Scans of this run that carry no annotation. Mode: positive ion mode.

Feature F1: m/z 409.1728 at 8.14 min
strong (>30%): 391.277
medium (5-30%): 135.102 177.146 271.265 311.299 335.366 346.275 349.233 350.324 351.257 353.188 363.274 364.356 367.443 373.384 377.203 392.424
weak (<5%): 332.757

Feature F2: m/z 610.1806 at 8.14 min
strong (>30%): 285.008 355.068
medium (5-30%): 149.044 221.083 239.093 281.049 299.060 344.973 400.982 415.034 418.993
weak (<5%): 266.997

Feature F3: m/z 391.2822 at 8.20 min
strong (>30%): 113.087 148.983 279.140
medium (5-30%): 71.098 166.996 261.098 373.363

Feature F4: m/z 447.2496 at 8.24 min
strong (>30%): 141.095 289.075 307.123 429.361 431.099
medium (5-30%): 149.025 273.204 311.275 343.158 353.211 359.098 384.254 389.209 391.161 401.466 402.454 411.064 430.311

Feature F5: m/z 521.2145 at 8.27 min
strong (>30%): 303.256 463.363 476.398 502.473 503.316
medium (5-30%): 265.165 294.262 385.365 393.479 394.885 399.916 436.088 458.389 461.214 465.216 489.290 504.139 505.185

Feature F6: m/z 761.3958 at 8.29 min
strong (>30%): 617.338 619.370
medium (5-30%): 199.034 201.061 242.112 615.296
weak (<5%): 520.301

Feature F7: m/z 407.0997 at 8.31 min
strong (>30%): 351.165 389.285
medium (5-30%): 155.095 185.193 223.010 239.141 267.258 277.248 319.383 344.276 347.240 348.389 349.271 352.159 362.433 363.410 365.121 390.261

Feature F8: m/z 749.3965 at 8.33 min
strong (>30%): 185.127
medium (5-30%): 116.070 187.143 199.143 230.185 285.227 506.204 520.219 749.395

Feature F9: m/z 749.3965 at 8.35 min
strong (>30%): 185.047 565.323 603.376 617.353 674.434
medium (5-30%): 199.202 230.137 256.270 285.209 506.238 520.271 563.309 605.311 706.452

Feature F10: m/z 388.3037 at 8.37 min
strong (>30%): 85.005 145.009 311.252 329.267 332.230 343.151
medium (5-30%): 163.113 191.195 209.181 221.144 227.263 297.199 307.188 312.074 325.212 331.161 370.344 371.314

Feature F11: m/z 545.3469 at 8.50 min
strong (>30%): 482.338 500.129 527.306 528.267
medium (5-30%): 316.661 415.311 428.740 436.336 442.829 447.089 463.196 469.332 485.362 487.349 509.514 513.302 536.578 545.344

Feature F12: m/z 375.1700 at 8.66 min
strong (>30%): 263.045 319.108 375.170

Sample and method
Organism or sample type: Mus musculus
MS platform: LTQ Orbitrap Velos Pro
Method: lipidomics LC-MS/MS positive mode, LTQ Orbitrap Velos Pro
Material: lung
Time: 4 days
Project: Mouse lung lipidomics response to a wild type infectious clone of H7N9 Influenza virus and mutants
